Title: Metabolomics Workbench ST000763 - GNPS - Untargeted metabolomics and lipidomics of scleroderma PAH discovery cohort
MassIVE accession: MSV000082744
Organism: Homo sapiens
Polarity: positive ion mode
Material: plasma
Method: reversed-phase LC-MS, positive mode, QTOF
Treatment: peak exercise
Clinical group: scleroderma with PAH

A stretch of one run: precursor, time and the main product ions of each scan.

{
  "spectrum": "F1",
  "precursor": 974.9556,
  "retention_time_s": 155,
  "peak_list": [[581.2440,132],[582.2397,21],[637.3058,1000],[638.3082,131],[639.3139,78],[640.3164,40],[654.3313,205],[655.3401,26],[659.2878,681],[660.2892,39],[966.4465,39],[974.9627,772]]
}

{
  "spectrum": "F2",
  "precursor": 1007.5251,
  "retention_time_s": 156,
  "peak_list": [[88.1135,42],[369.2978,61],[370.2968,40],[371.3036,23],[581.2415,122],[637.3060,969],[638.3055,63],[654.3276,285],[655.3280,44],[724.4086,1000],[725.4046,41],[947.4987,60],[947.5248,57],[1007.5212,234]]
}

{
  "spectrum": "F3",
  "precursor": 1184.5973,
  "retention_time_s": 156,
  "peak_list": [[119.0848,27],[397.2002,52],[411.1793,30],[531.2739,1000],[548.3012,121],[637.3010,68],[1184.5985,436]]
}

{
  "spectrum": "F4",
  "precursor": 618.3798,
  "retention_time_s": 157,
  "peak_list": [[88.1131,338],[119.0850,10],[337.2333,9],[338.2380,7],[339.2491,9],[340.2576,10],[531.2735,46],[618.3779,1000]]
}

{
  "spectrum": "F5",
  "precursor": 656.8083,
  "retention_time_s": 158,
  "peak_list": [[525.1801,74],[526.1820,43],[527.1857,83],[581.2416,328],[582.2462,93],[583.2485,352],[584.2493,37],[637.3047,1000],[638.3088,63],[639.3110,970],[640.3139,128],[648.2950,38],[654.3287,163],[656.8082,372]]
}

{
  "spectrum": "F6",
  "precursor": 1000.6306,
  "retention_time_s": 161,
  "peak_list": [[151.0963,401],[347.3160,458],[364.3418,1000],[637.3122,66],[654.3033,27],[659.2907,40],[940.5913,24],[1000.6441,492]]
}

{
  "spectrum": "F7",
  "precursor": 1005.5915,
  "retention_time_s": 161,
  "peak_list": [[369.2972,1000],[735.2723,36],[945.5093,140],[1005.5955,361]]
}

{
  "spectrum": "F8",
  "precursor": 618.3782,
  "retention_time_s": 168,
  "peak_list": [[88.1131,437],[531.2742,33],[618.3763,1000]]
}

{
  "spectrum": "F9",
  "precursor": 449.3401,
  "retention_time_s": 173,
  "peak_list": [[59.0631,296],[88.1136,14],[102.1279,11],[151.1530,11],[323.1943,13],[348.2305,24],[366.1750,28],[366.2186,11],[391.2407,25],[414.3405,17],[431.3103,24],[431.3436,23],[431.3896,28],[449.3441,1000]]
}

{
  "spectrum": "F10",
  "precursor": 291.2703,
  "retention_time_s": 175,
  "peak_list": [[88.1132,27],[97.0676,20],[109.1069,21],[123.0797,43],[123.1172,31],[137.0951,40],[151.1105,36],[179.1114,22],[179.1406,28],[206.1358,25],[235.2064,112],[249.1295,24],[273.2556,68],[291.2700,1000]]
}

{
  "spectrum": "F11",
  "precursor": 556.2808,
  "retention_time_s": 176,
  "peak_list": [[133.0867,26],[159.0797,147],[175.0153,42],[231.0769,36],[253.1243,27],[355.0661,28],[357.0664,67],[371.1008,29],[371.2274,79],[372.1034,31],[373.0988,92],[483.1942,87],[539.2556,1000],[539.4398,26]]
}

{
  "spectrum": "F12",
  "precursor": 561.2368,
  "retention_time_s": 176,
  "peak_list": [[113.1001,12],[376.0862,9],[405.3636,10],[438.8816,10],[500.8875,11],[501.1954,33],[501.3141,11],[505.1388,23],[512.2726,11],[525.4684,19],[531.2950,36],[543.4314,25],[543.4734,21],[561.2379,1000]]
}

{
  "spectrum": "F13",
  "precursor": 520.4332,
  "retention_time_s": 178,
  "peak_list": [[88.1106,54],[133.0861,88],[184.0739,82],[223.1623,160],[245.1953,72],[309.2772,42],[467.3877,318],[485.3916,187],[502.3304,64],[503.2376,71],[503.2693,53],[503.3031,400],[503.4119,1000],[520.4310,430]]
}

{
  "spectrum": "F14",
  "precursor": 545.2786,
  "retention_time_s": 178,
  "peak_list": [[165.0297,32],[183.0403,120],[229.0020,321],[379.1042,117],[435.1694,1000],[545.2769,441]]
}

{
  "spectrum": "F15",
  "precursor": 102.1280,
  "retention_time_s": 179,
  "peak_list": [[58.0686,22],[60.0477,515],[60.0844,312],[74.0990,15],[102.1292,1000]]
}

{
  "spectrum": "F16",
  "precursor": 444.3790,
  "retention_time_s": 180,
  "peak_list": [[59.0633,353],[83.0833,27],[88.1141,26],[165.0908,31],[203.1294,23],[315.1851,75],[324.2349,29],[381.3729,57],[409.3700,36],[427.2360,27],[427.2783,20],[427.2985,56],[427.3725,43],[444.3789,1000]]
}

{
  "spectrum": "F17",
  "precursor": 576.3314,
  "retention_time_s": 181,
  "peak_list": [[88.1135,25],[119.0857,243],[133.0638,51],[263.1282,75],[307.1204,43],[397.2041,95],[411.1795,63],[531.2696,1000],[558.4536,28],[576.3301,492]]
}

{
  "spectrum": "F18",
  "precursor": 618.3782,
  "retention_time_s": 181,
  "peak_list": [[88.1133,422],[337.2310,16],[397.1954,9],[531.2792,21],[573.3108,9],[618.3765,1000]]
}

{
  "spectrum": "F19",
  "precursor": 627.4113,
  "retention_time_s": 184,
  "peak_list": [[219.1739,950],[434.3777,123],[505.1865,31],[567.2217,23],[610.3751,94],[610.4084,40],[627.4123,1000]]
}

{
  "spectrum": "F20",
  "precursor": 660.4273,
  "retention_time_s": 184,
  "peak_list": [[88.1128,116],[184.0735,25],[316.1778,8],[316.1937,10],[573.3335,20],[600.3683,28],[619.3789,197],[625.4440,78],[643.4311,22],[643.4603,65],[658.3600,22],[660.4194,1000]]
}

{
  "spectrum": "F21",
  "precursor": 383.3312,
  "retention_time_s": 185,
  "peak_list": [[323.2254,1000],[324.2296,24],[341.2357,24],[383.3287,292]]
}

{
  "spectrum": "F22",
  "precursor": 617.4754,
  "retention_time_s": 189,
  "peak_list": [[273.0955,8],[282.2480,7],[319.2305,10],[337.2341,65],[339.2671,6],[497.2056,9],[499.2928,8],[558.1515,6],[599.4299,10],[600.5027,11],[615.4838,7],[617.4688,1000]]
}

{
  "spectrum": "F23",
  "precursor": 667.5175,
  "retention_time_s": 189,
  "peak_list": [[309.2088,176],[323.2244,229],[341.2313,6],[383.2473,43],[607.4924,232],[667.5156,1000]]
}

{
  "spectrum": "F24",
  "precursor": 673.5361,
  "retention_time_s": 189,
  "peak_list": [[329.2416,1000],[367.2802,196],[389.2623,54],[613.4970,41],[673.5333,600]]
}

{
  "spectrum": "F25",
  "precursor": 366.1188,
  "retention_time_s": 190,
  "peak_list": [[88.1146,542],[181.0654,459],[223.1109,501],[279.0915,823],[283.1351,221],[283.1754,331],[325.2251,355],[325.2420,189],[331.1904,239],[331.2510,382],[331.3048,286],[349.1994,147],[349.3178,343],[366.1240,1000]]
}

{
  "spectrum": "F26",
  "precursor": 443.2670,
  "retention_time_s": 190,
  "peak_list": [[309.2117,262],[323.2262,1000],[341.2373,30],[383.2485,213]]
}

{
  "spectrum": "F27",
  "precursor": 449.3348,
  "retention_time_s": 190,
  "peak_list": [[59.0633,504],[104.9926,37],[315.2239,44],[367.2819,692],[389.2616,185],[414.3317,58],[431.3853,19],[432.3343,143],[449.3380,1000]]
}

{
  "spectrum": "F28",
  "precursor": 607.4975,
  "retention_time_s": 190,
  "peak_list": [[323.2264,1000],[341.2363,32],[607.4969,937]]
}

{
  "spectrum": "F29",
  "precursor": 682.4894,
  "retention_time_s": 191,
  "peak_list": [[103.0831,11],[292.1235,21],[324.1819,105],[327.2918,63],[338.1965,113],[398.2308,35],[430.2400,16],[430.2588,44],[608.4489,15],[622.4667,15],[623.3650,12],[664.4853,139],[665.3142,78],[682.4932,1000]]
}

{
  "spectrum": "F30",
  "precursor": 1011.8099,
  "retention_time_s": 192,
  "peak_list": [[309.2078,37],[383.2477,18],[635.4850,23],[653.4990,29],[667.5164,778],[727.5347,107],[951.7095,18],[951.7845,39],[1011.8076,1000]]
}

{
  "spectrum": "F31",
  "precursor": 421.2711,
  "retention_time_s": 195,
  "peak_list": [[88.1152,30],[89.0620,36],[112.9990,124],[169.0264,653],[256.9674,26],[257.0016,65],[321.1400,38],[326.0428,62],[338.1978,28],[338.9743,33],[339.1997,61],[339.2172,41],[403.3730,29],[421.2691,1000]]
}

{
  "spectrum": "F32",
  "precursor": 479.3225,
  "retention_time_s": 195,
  "peak_list": [[59.0639,69],[88.1134,1000],[89.1165,238],[479.3208,279]]
}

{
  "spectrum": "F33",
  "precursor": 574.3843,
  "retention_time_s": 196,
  "peak_list": [[88.1135,29],[104.1087,20],[146.9825,16],[184.1427,21],[277.2168,19],[279.2340,33],[369.3270,23],[445.2319,23],[512.2028,16],[515.3132,325],[530.2058,17],[539.4609,16],[557.4572,84],[574.3833,1000]]
}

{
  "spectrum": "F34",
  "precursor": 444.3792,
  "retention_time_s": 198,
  "peak_list": [[59.0639,302],[74.0985,193],[88.1135,73],[185.1182,60],[315.1784,167],[323.2225,157],[324.2306,411],[363.3543,56],[381.3753,93],[384.2481,143],[409.3650,52],[427.3095,421],[427.3797,49],[444.3832,1000]]
}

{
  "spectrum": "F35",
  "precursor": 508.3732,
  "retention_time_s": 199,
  "peak_list": [[88.1133,597],[117.1042,18],[118.0853,34],[118.1229,17],[374.2046,18],[491.3014,24],[508.3745,1000]]
}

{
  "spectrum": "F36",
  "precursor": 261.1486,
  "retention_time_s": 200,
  "peak_list": [[98.9762,1000],[99.9818,297],[140.0030,406],[141.0032,188],[158.9983,262],[159.0266,175],[159.0395,145],[160.0382,117],[191.0987,64],[201.0674,638],[202.0937,98],[220.1078,137],[226.1596,364],[244.1345,108]]
}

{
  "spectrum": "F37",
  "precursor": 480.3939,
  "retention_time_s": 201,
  "peak_list": [[59.0610,18],[88.0862,15],[88.1127,635],[89.1164,240],[90.1203,55],[169.0242,21],[338.1907,26],[379.2285,17],[420.2000,13],[420.2106,24],[445.3598,23],[463.3664,14],[480.3953,1000]]
}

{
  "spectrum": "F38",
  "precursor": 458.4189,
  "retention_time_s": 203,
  "peak_list": [[88.0811,42],[88.1132,1000],[155.0285,40],[338.2055,26],[338.2328,39],[397.2902,35],[398.2946,198],[398.3173,27],[417.2859,29],[458.4212,890]]
}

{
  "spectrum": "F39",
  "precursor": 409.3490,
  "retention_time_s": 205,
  "peak_list": [[71.0868,38],[113.1345,29],[149.0228,1000],[150.0262,433],[167.0326,149],[168.0380,52],[261.1518,25],[262.1534,44],[279.1593,56],[280.1636,87],[349.2423,42],[391.2830,31],[392.2888,776],[409.3490,987]]
}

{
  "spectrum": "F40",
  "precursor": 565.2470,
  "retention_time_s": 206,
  "peak_list": [[159.0807,30],[215.1460,38],[223.0518,83],[279.1123,91],[425.3266,27],[453.1243,80],[478.1929,15],[505.2248,23],[505.2812,108],[505.2997,19],[509.1827,273],[529.4670,16],[547.5193,16],[565.2487,1000]]
}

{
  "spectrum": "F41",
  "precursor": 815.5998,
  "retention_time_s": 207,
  "peak_list": [[413.2660,1000],[425.3218,197],[815.5988,454]]
}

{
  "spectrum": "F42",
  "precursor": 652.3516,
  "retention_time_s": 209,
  "peak_list": [[88.1117,125],[102.1316,21],[261.1064,66],[261.1220,29],[262.1095,20],[262.1180,46],[413.2527,41],[414.2647,38],[548.1262,22],[579.2077,34],[617.5123,35],[634.5109,18],[635.3609,95],[652.3495,1000]]
}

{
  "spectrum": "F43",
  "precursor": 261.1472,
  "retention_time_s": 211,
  "peak_list": [[98.9766,1000],[99.9786,233],[140.0009,272],[141.0052,99],[158.9955,200],[159.0305,214],[160.0034,167],[160.0344,329],[178.0672,80],[200.0567,123],[201.0251,116],[201.0617,175],[202.1872,130],[220.0639,89]]
}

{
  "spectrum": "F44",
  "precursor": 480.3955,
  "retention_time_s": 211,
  "peak_list": [[88.1131,663],[89.1170,236],[90.1199,20],[420.2573,18],[439.1369,14],[463.3966,149],[480.3946,1000]]
}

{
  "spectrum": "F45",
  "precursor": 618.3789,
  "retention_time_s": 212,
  "peak_list": [[88.1129,201],[228.1435,9],[228.2057,6],[228.2663,14],[413.2647,15],[559.1490,9],[577.1942,19],[600.4422,12],[601.4419,6],[601.4753,5],[616.3818,12],[616.4124,13],[618.3743,1000]]
}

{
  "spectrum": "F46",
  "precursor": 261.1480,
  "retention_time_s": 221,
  "peak_list": [[98.9759,1000],[99.9812,225],[140.0060,412],[140.9583,79],[141.0047,231],[158.9957,335],[159.0318,661],[159.9988,84],[160.0096,84],[160.0319,126],[177.0731,133],[200.0582,47],[201.0165,235],[219.9642,148]]
}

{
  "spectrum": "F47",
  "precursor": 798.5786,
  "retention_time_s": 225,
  "peak_list": [[113.1326,20],[149.0231,174],[167.0338,60],[261.1495,41],[279.1607,81],[391.2842,1000],[408.3092,38],[798.5829,151]]
}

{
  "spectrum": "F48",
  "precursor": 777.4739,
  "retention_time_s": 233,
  "peak_list": [[163.1104,52],[179.1062,117],[217.1586,68],[219.1737,529],[346.1762,28],[468.2105,78],[524.2744,254],[592.2607,73],[630.3121,62],[648.3253,472],[686.3746,91],[704.3907,204],[742.4370,98],[777.4786,1000]]
}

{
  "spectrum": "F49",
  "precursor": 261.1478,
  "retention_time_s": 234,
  "peak_list": [[98.9755,1000],[99.9786,250],[140.0010,256],[141.0050,165],[157.0091,65],[158.9938,225],[159.0322,231],[159.9964,106],[160.0341,317],[200.0183,65],[200.0554,73],[201.0273,158],[201.0594,214],[226.1822,75]]
}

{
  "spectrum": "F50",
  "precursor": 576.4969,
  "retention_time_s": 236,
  "peak_list": [[95.0866,16],[137.1315,17],[173.1322,14],[174.1486,22],[209.1516,18],[243.2093,17],[261.2228,19],[279.2309,542],[447.3444,29],[523.4501,30],[541.4593,83],[559.4691,675],[576.4910,1000]]
}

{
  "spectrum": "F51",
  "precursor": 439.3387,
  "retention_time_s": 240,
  "peak_list": [[88.1134,267],[102.1252,77],[239.1501,196],[240.1502,95],[281.2601,62],[296.2231,88],[315.3057,91],[338.2051,56],[351.3278,138],[352.1967,92],[398.2985,151],[403.3569,49],[422.3503,213],[439.3340,1000]]
}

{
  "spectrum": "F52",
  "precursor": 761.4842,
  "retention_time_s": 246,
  "peak_list": [[179.1062,50],[219.1744,889],[688.3945,40],[744.4573,122],[761.4832,1000]]
}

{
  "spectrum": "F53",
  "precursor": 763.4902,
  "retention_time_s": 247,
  "peak_list": [[179.1058,20],[180.1103,17],[219.1740,303],[220.1774,260],[221.1808,62],[393.2960,29],[413.2668,13],[414.2690,12],[616.1733,24],[634.3470,10],[690.3912,11],[690.4055,10],[746.4640,76],[763.4899,1000]]
}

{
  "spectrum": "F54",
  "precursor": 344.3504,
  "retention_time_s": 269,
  "peak_list": [[88.1130,24],[98.9848,66],[152.0613,31],[153.0697,41],[174.9917,57],[215.0242,54],[229.0988,22],[250.9992,81],[251.0491,27],[256.1606,22],[327.0055,141],[327.0804,661],[327.1980,37],[344.3495,1000]]
}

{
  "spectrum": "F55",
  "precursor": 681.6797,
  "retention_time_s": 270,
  "peak_list": [[59.0662,21],[344.3515,806],[377.0955,139],[498.4832,80],[621.3008,1000],[621.3757,22],[621.4135,445],[663.5117,69],[664.4446,46]]
}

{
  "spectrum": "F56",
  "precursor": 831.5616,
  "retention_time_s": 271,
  "peak_list": [[184.0734,25],[219.1736,87],[231.1747,165],[413.2663,128],[441.2976,99],[460.1481,32],[516.2126,37],[572.2706,12],[771.4705,9],[778.5509,12],[796.5317,43],[814.5189,12],[814.5394,12],[831.5618,1000]]
}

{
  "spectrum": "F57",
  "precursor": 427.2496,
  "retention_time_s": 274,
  "peak_list": [[88.1127,131],[102.1247,15],[164.9855,126],[179.0004,188],[180.9816,20],[195.0048,17],[247.0590,30],[247.0685,22],[261.0824,27],[344.9813,17],[392.3894,18],[410.3693,15],[410.4088,45],[427.2528,1000]]
}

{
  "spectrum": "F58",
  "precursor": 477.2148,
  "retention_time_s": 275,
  "peak_list": [[159.0796,31],[193.0405,34],[205.0410,23],[213.1630,51],[215.1421,132],[223.0509,180],[243.1724,54],[271.2047,213],[279.1140,346],[305.0335,199],[335.1767,655],[361.0956,464],[417.1585,1000],[477.2151,86]]
}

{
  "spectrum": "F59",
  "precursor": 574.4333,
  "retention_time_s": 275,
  "peak_list": [[60.0870,6],[102.1286,259],[184.1482,8],[271.1987,16],[335.1742,11],[361.1925,11],[377.2946,8],[418.1643,12],[456.2654,17],[501.2666,47],[557.3110,9],[557.3355,110],[574.4394,1000]]
}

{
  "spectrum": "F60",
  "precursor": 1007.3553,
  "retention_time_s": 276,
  "peak_list": [[479.0813,36],[617.2095,7],[643.2960,15],[895.2266,341],[951.2966,234],[1004.1469,10],[1007.3548,1000]]
}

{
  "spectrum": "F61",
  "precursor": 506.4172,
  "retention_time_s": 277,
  "peak_list": [[88.1133,701],[321.0188,48],[377.1992,17],[433.1593,56],[433.2554,84],[488.4518,59],[489.2147,40],[489.3348,59],[506.4201,1000]]
}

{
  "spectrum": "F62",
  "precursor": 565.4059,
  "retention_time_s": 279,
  "peak_list": [[215.1426,43],[223.0516,212],[241.0640,28],[271.2061,56],[279.1146,138],[297.1250,22],[335.1764,91],[397.0577,53],[413.3264,31],[431.3375,31],[453.1209,273],[509.1838,1000]]
}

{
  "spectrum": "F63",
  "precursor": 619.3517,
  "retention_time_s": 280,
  "peak_list": [[509.1818,1000],[619.3547,551]]
}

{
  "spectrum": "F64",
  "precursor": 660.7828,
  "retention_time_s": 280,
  "peak_list": [[57.0706,44],[184.0654,119],[621.3168,327],[627.1717,292],[640.3011,295],[652.2716,521],[660.7852,1000]]
}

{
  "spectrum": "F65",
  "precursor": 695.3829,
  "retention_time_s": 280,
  "peak_list": [[74.0987,447],[75.1019,56],[271.2051,47],[335.1653,61],[336.1784,44],[453.1292,64],[509.1812,234],[510.1793,46],[512.4286,43],[565.2463,210],[566.2586,76],[580.5327,645],[621.3110,1000],[622.3087,568]]
}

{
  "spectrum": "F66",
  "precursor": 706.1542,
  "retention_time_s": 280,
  "peak_list": [[84.0797,86],[86.0984,260],[184.0730,128],[357.0658,356],[373.0897,91],[431.0905,147],[509.1881,106],[585.2686,228],[621.3113,834],[622.3069,117],[645.2866,179],[646.2974,1000],[646.3292,299],[671.1760,183]]
}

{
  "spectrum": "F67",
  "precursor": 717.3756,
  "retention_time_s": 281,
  "peak_list": [[97.0770,282],[184.0725,225],[622.3422,16],[643.2571,58],[659.2725,8],[717.3737,1000]]
}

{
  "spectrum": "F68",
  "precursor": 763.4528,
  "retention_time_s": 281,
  "peak_list": [[143.0791,22],[143.1176,673],[143.1544,1000],[184.0747,58],[481.3432,45],[621.3077,160],[622.3113,34],[643.2638,37],[643.2907,66],[703.2896,340],[703.3191,52],[721.2930,23],[722.2718,23],[745.5524,23]]
}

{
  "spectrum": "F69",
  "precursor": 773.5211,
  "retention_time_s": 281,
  "peak_list": [[153.1035,92],[153.1371,43],[184.0734,129],[191.1425,211],[203.1428,32],[219.1748,667],[566.2448,23],[622.3281,79],[643.2822,40],[756.4829,95],[756.5054,98],[773.5200,1000]]
}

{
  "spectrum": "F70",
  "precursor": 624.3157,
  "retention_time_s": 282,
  "peak_list": [[223.0515,16],[224.0546,19],[225.0580,16],[280.1151,17],[336.1826,20],[337.1847,20],[455.1296,41],[456.1310,32],[510.1924,27],[511.1879,120],[512.1948,157],[567.2497,48],[568.2552,170],[624.3200,1000]]
}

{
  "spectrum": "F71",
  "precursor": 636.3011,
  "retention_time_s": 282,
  "peak_list": [[265.0849,22],[337.1639,189],[565.2038,65],[619.2859,1000],[619.3116,166],[621.2839,167],[621.3113,257],[636.3058,173]]
}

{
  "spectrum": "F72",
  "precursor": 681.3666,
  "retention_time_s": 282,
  "peak_list": [[215.1435,27],[223.0524,56],[271.2063,72],[279.1154,82],[335.1784,128],[397.0612,22],[453.1235,132],[509.1852,386],[565.2477,409],[621.3085,1000],[622.3179,36],[681.3745,120]]
}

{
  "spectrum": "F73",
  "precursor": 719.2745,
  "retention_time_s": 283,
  "peak_list": [[99.0918,29],[184.0732,943],[463.3293,23],[465.3506,22],[659.2574,21],[701.5559,119],[719.2775,1000]]
}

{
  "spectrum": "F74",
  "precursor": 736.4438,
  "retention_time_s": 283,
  "peak_list": [[115.0875,10],[116.0703,9],[116.1068,18],[116.1446,325],[184.0725,19],[454.2920,17],[466.3442,9],[621.3066,41],[622.3088,14],[623.3167,39],[676.3979,10],[676.4255,12],[736.4418,1000]]
}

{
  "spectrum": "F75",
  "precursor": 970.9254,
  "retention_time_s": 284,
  "peak_list": [[348.3199,34],[350.3420,1000],[509.1855,34],[565.2177,22],[621.3118,559],[638.3412,234],[643.2994,28],[644.2885,57],[683.2220,158],[927.2391,72],[970.9300,115]]
}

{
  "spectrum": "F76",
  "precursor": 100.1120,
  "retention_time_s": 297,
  "peak_list": [[53.0412,69],[55.0583,1000],[58.0655,31],[83.0878,791],[100.1148,969]]
}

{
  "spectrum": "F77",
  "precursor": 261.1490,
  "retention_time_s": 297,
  "peak_list": [[88.1119,246],[98.9741,1000],[99.9780,365],[140.0005,361],[141.0063,414],[157.0136,73],[158.0020,146],[158.9941,440],[159.0311,236],[159.0425,110],[159.9966,147],[160.0372,213],[201.0326,82],[244.1438,136]]
}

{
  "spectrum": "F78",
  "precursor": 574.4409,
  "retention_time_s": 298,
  "peak_list": [[88.1142,167],[184.1426,19],[285.1741,8],[397.3456,28],[413.2716,42],[420.4225,28],[539.4257,32],[539.4510,32],[572.6298,11],[574.4333,1000]]
}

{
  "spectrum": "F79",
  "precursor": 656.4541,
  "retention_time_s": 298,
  "peak_list": [[119.0849,209],[371.2718,46],[383.2648,23],[505.3618,31],[639.3115,33],[639.4219,1000],[656.4498,629]]
}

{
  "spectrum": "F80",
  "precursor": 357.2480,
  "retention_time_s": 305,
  "peak_list": [[59.0629,62],[88.1154,109],[102.1319,43],[127.0861,38],[133.0625,93],[162.9462,198],[222.0189,76],[236.2384,78],[256.9739,41],[264.2645,55],[339.2461,47],[340.2386,63],[348.2503,382],[357.2533,1000]]
}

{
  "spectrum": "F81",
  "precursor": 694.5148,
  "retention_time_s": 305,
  "peak_list": [[74.0992,17],[184.0767,11],[280.2630,20],[327.2924,13],[448.7870,43],[474.4652,37],[492.4745,81],[579.5354,566],[654.4260,33],[664.9713,58],[677.5244,28],[694.5192,1000]]
}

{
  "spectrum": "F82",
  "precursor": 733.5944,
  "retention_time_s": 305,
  "peak_list": [[184.0723,335],[675.5427,1000],[733.5837,520]]
}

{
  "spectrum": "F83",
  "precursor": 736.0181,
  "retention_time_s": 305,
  "peak_list": [[184.0724,85],[460.2767,91],[514.4514,65],[515.4634,129],[617.1663,106],[638.4387,72],[677.5341,444],[678.5143,481],[697.5019,113],[697.5292,507],[698.5199,113],[698.5418,188],[706.0074,340],[736.0214,1000]]
}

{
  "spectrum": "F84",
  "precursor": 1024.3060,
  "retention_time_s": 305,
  "peak_list": [[184.0746,142],[520.5031,230],[675.5349,749],[676.5529,136],[697.5174,415],[697.5422,294],[698.5252,138],[698.5472,156],[782.5044,146],[962.4779,284],[1003.4929,124],[1006.6273,166],[1006.6656,125],[1024.3053,1000]]
}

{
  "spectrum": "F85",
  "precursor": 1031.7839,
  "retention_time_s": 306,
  "peak_list": [[104.1112,41],[429.3751,67],[514.4562,55],[584.2887,59],[622.3032,61],[623.3206,189],[694.4877,86],[697.5164,472],[698.5199,394],[948.9397,75],[967.4595,76],[969.9876,126],[1011.0026,103],[1031.7980,1000]]
}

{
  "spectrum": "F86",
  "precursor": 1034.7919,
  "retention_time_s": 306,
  "peak_list": [[413.2683,584],[414.2662,509],[638.4413,98],[638.4545,70],[643.2878,625],[643.3293,179],[644.2996,1000],[697.4720,49],[697.5167,974],[698.5367,260],[972.8976,52],[974.5542,93],[1005.0002,53],[1034.7902,885]]
}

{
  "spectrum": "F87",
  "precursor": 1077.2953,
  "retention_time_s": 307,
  "peak_list": [[638.4530,330],[697.5162,661],[697.5464,517],[932.5245,299],[953.4450,302],[1015.3950,485],[1015.4662,347],[1017.3380,104],[1017.4717,729],[1036.3605,315],[1036.3862,315],[1046.4171,106],[1059.3962,106],[1077.3024,1000]]
}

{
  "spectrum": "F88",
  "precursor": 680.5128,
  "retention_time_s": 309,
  "peak_list": [[59.0632,46],[184.0730,170],[185.0762,58],[186.0778,22],[621.3108,29],[663.4513,24],[680.5100,1000]]
}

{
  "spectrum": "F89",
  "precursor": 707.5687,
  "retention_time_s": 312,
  "peak_list": [[184.0727,11],[494.4794,10],[494.5023,7],[518.4983,7],[524.4981,135],[648.4912,209],[701.5672,8],[705.3263,7],[707.5629,1000]]
}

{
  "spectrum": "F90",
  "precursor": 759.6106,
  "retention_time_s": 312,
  "peak_list": [[184.0728,243],[701.5562,1000],[759.6089,181]]
}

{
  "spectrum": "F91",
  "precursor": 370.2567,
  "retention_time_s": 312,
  "peak_list": [[88.1116,32],[118.9207,42],[136.9324,25],[162.9465,251],[184.0717,46],[222.0219,61],[240.0346,15],[262.2536,140],[294.2084,17],[335.2392,50],[353.3441,77],[355.2451,28],[361.2511,251],[370.2574,1000]]
}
